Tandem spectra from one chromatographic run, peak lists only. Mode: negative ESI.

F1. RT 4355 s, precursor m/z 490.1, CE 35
443.3|0.03; 452.3|0.03; 454.2|1.00

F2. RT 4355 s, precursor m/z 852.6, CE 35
721.5|0.03; 722.5|0.04; 792.5|0.90; 793.6|1.00

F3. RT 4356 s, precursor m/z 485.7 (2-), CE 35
410.4|0.11; 416.3|0.03; 448.3|0.03; 449.2|0.03; 450.3|0.04; 456.4|1.00

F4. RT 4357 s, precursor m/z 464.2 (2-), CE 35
223.0|0.14; 241.0|0.47; 255.2|0.75; 279.4|0.09; 293.3|0.09; 295.3|0.14; 297.2|0.15; 336.3|0.15; 345.3|0.27; 375.3|1.00; 376.3|0.22; 382.4|0.08; 391.2|0.50; 405.3|0.19; 417.5|0.08; 420.2|0.28; 424.8|0.37; 428.3|0.18; 445.4|0.08; 451.4|0.09; 455.5|0.10; 481.4|0.08; 553.3|0.37; 554.5|0.14; 575.4|0.20; 576.4|0.12; 673.4|0.30; 674.3|0.13; 687.6|0.42; 688.7|0.13; 736.4|0.75; 737.5|0.24; 753.4|0.96; 754.4|0.27; 777.5|0.18; 778.5|0.09

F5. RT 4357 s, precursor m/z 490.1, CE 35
452.2|0.03; 454.2|1.00

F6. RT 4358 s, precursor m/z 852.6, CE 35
721.4|0.04; 722.6|0.03; 792.6|1.00; 793.6|0.85; 806.5|0.03

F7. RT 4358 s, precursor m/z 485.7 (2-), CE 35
410.4|0.09; 416.3|0.04; 448.3|0.04; 449.4|0.04; 450.3|0.06; 456.4|1.00

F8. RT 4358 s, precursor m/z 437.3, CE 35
391.4|1.00; 399.1|0.02; 400.9|0.02

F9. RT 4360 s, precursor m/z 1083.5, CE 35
794.4|0.22; 859.7|0.50; 910.2|0.12; 938.4|0.16; 969.8|0.37; 1019.9|0.27; 1024.8|0.23; 1047.4|0.21; 1052.1|1.00

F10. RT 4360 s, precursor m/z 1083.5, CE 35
467.3|0.74; 528.3|0.36; 652.6|0.17; 759.8|0.52; 947.1|1.00; 1022.2|0.75; 1045.1|0.10; 1046.6|0.16; 1061.9|0.42

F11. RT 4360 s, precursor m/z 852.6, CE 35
721.6|0.05; 792.6|1.00; 793.6|0.76; 794.8|0.02

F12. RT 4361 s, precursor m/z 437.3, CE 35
391.4|1.00

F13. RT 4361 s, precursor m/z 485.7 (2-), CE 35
410.2|0.07; 416.5|0.04; 448.4|0.03; 449.2|0.03; 450.4|0.08; 456.4|1.00

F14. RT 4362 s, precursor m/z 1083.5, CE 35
536.9|0.18; 759.2|0.54; 815.4|0.08; 832.7|0.06; 955.8|0.05; 969.7|0.18; 983.6|0.16; 1002.7|0.12; 1023.6|0.29; 1045.3|0.13; 1047.6|0.16; 1064.9|0.28; 1068.2|1.00; 1081.9|0.05

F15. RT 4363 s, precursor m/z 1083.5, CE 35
569.5|0.49; 711.3|0.17; 771.8|0.71; 903.8|0.58; 922.4|0.55; 942.8|0.91; 953.8|1.00; 985.5|0.13; 1047.8|0.25

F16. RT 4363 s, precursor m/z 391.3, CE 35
162.8|0.02; 195.1|0.04; 235.9|0.04; 255.4|0.18; 256.8|0.02; 259.4|0.04; 261.0|0.06; 263.1|0.03; 266.0|0.04; 289.2|0.06; 291.4|0.04; 293.5|0.05; 309.4|0.03; 311.3|0.21; 312.5|0.06; 326.1|0.05; 329.5|0.13; 334.2|0.02; 335.5|0.03; 340.2|0.05; 343.4|0.03; 345.2|0.07; 347.1|0.11; 353.0|0.05; 355.3|0.25; 356.2|0.18; 357.3|0.04; 359.0|0.03; 373.5|1.00; 375.3|0.04; 376.4|0.07; 391.0|0.05

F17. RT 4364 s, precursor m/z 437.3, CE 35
391.4|1.00

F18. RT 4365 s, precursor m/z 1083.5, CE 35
329.4|0.23; 483.0|0.18; 699.5|0.09; 742.6|0.14; 752.5|0.16; 822.8|0.28; 893.7|1.00; 932.9|0.86; 1011.7|0.22; 1018.8|0.07; 1022.4|0.22; 1039.6|0.17; 1065.0|0.63; 1065.7|0.64

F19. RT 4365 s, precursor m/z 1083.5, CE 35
904.3|0.22; 945.9|0.38; 955.6|0.15; 984.1|0.23; 999.4|0.63; 1024.7|0.18; 1026.1|0.64; 1040.5|1.00; 1065.5|0.22

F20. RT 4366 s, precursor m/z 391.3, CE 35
235.5|0.02; 255.3|0.24; 263.2|0.07; 271.0|0.04; 272.2|0.03; 281.0|0.04; 283.3|0.03; 293.7|0.10; 303.1|0.04; 305.1|0.06; 311.4|0.16; 312.3|0.03; 319.3|0.03; 326.2|0.02; 327.4|0.06; 330.5|0.04; 333.3|0.03; 335.5|0.02; 341.6|0.03; 345.1|0.05; 347.4|0.22; 355.2|0.26; 360.1|0.02; 363.3|0.05; 373.3|1.00; 374.5|0.03; 376.3|0.04; 385.3|0.03

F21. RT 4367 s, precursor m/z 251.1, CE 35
149.0|0.01; 165.0|0.03; 174.0|0.04; 179.1|0.07; 207.2|0.16; 209.1|0.14; 214.9|0.04; 222.1|0.10; 223.0|0.23; 251.2|1.00

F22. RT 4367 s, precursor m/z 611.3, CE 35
195.2|0.02; 223.0|0.02; 241.1|0.24; 277.3|0.04; 287.3|0.03; 295.4|1.00; 315.1|0.26; 359.1|0.02; 430.2|0.05; 431.2|0.48; 449.3|0.04; 505.4|0.19; 523.4|0.03; 536.9|0.03; 549.2|0.17; 565.0|0.03; 567.2|0.58; 575.0|0.05; 584.2|0.02; 593.3|0.06

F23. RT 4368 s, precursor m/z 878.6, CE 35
747.8|0.05; 818.7|1.00; 819.6|0.04; 832.5|0.02

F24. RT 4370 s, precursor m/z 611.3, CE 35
195.3|0.02; 215.3|0.02; 239.4|0.02; 241.1|0.30; 267.3|0.02; 277.3|0.06; 287.3|0.08; 295.4|1.00; 315.1|0.39; 327.2|0.03; 331.3|0.05; 386.3|0.04; 405.1|0.03; 430.3|0.03; 431.4|0.47; 432.2|0.03; 449.4|0.03; 450.3|0.02; 505.4|0.41; 506.5|0.02; 523.4|0.05; 535.2|0.04; 549.3|0.24; 564.9|0.04; 567.3|0.99; 582.5|0.03; 592.7|0.03; 593.5|0.05

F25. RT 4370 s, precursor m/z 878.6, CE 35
747.4|0.07; 818.5|1.00

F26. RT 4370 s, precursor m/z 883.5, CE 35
255.3|0.06; 256.4|0.02; 309.1|0.02; 329.3|1.00; 330.4|0.22; 333.2|0.03; 391.5|0.04; 409.3|0.05; 465.4|0.26; 466.4|0.14; 553.4|0.11; 554.3|0.05; 571.5|0.07; 572.3|0.03; 627.3|0.24; 628.5|0.06; 721.6|0.17; 722.6|0.08; 750.7|0.02; 804.7|0.04; 824.8|0.02; 825.5|0.06; 831.0|0.03; 849.3|0.03

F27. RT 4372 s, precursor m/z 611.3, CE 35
215.2|0.03; 223.0|0.04; 241.0|0.29; 267.2|0.04; 277.3|0.06; 287.0|0.03; 293.9|0.04; 295.4|1.00; 315.2|0.27; 331.2|0.07; 360.3|0.02; 386.3|0.04; 400.4|0.04; 431.2|0.52; 450.0|0.08; 486.3|0.02; 505.4|0.34; 523.4|0.07; 537.3|0.03; 549.4|0.33; 564.9|0.05; 567.3|1.00; 593.4|0.19

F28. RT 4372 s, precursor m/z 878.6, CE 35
747.6|0.05; 818.6|1.00; 819.6|0.02; 829.9|0.02

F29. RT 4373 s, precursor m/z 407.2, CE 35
197.2|0.06; 201.2|0.04; 227.2|0.05; 265.3|0.03; 291.2|0.06; 307.1|0.03; 309.2|0.03; 310.8|0.03; 327.3|1.00; 361.3|0.03; 363.3|0.03; 389.3|0.41

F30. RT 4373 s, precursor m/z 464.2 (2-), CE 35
152.9|0.09; 191.2|0.14; 223.1|0.13; 241.1|0.55; 255.3|0.58; 256.3|0.09; 293.3|0.11; 295.3|0.10; 297.1|0.21; 336.5|0.10; 375.3|1.00; 376.3|0.24; 377.3|0.09; 391.3|0.40; 392.5|0.08; 403.4|0.16; 406.9|0.10; 424.8|0.44; 425.5|0.13; 428.2|0.12; 451.4|0.10; 553.3|0.47; 554.2|0.09; 575.3|0.18; 576.5|0.08; 673.3|0.44; 674.4|0.18; 687.6|0.31; 688.6|0.13; 736.4|0.71; 737.4|0.26; 738.5|0.08; 753.4|0.93; 754.5|0.31; 755.4|0.10; 777.7|0.15

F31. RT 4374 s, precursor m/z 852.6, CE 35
721.6|0.04; 792.6|1.00

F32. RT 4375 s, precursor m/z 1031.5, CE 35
438.2|0.31; 867.3|0.08; 911.7|1.00; 927.5|0.10; 962.9|0.11; 972.6|0.10; 987.7|0.46; 993.7|0.11; 1013.2|0.92

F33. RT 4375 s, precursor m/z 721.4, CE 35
255.3|0.07; 329.3|0.02; 391.4|0.03; 397.3|0.12; 415.2|0.03; 465.3|0.08; 468.2|0.02; 469.1|0.04; 486.5|0.04; 642.6|0.03; 660.2|0.03; 674.7|0.08; 675.3|1.00; 677.3|0.02; 681.1|0.03; 684.5|0.04; 685.3|0.03; 705.1|0.05

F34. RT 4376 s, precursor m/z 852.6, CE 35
721.4|0.08; 792.5|1.00

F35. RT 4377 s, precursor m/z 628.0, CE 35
377.0|1.00

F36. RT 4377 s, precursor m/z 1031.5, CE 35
422.2|0.19; 540.5|0.71; 679.3|1.00; 703.5|0.29; 721.7|0.68; 778.7|0.42; 911.6|0.19; 912.7|0.65; 967.8|0.12; 995.2|0.16; 1031.2|0.60

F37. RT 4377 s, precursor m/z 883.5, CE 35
255.2|0.06; 297.1|0.03; 327.5|0.03; 328.7|0.10; 329.3|1.00; 391.3|0.08; 463.0|0.02; 465.4|0.22; 553.4|0.12; 571.5|0.14; 626.3|0.03; 627.4|0.33; 630.7|0.03; 721.6|0.15; 783.6|0.03; 865.8|0.04

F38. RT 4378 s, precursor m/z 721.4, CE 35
255.3|0.04; 329.4|0.02; 397.2|0.14; 465.1|0.06; 468.2|0.04; 469.3|0.07; 660.2|0.02; 674.7|0.12; 675.3|1.00; 685.1|0.05

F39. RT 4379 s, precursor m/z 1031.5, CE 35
677.6|0.12; 779.3|0.20; 794.7|0.24; 804.9|0.16; 844.3|0.05; 867.3|0.16; 972.5|0.03; 984.2|0.38; 995.3|0.08; 1012.2|0.19; 1013.0|0.10; 1031.4|1.00

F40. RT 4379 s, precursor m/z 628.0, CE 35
377.0|1.00

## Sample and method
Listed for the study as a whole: food metagenome, blank sample
MS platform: LTQ-FT (Thermo Fisher Scientific)
Sample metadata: food: Pork hum; organism: food metagenome
Dataset: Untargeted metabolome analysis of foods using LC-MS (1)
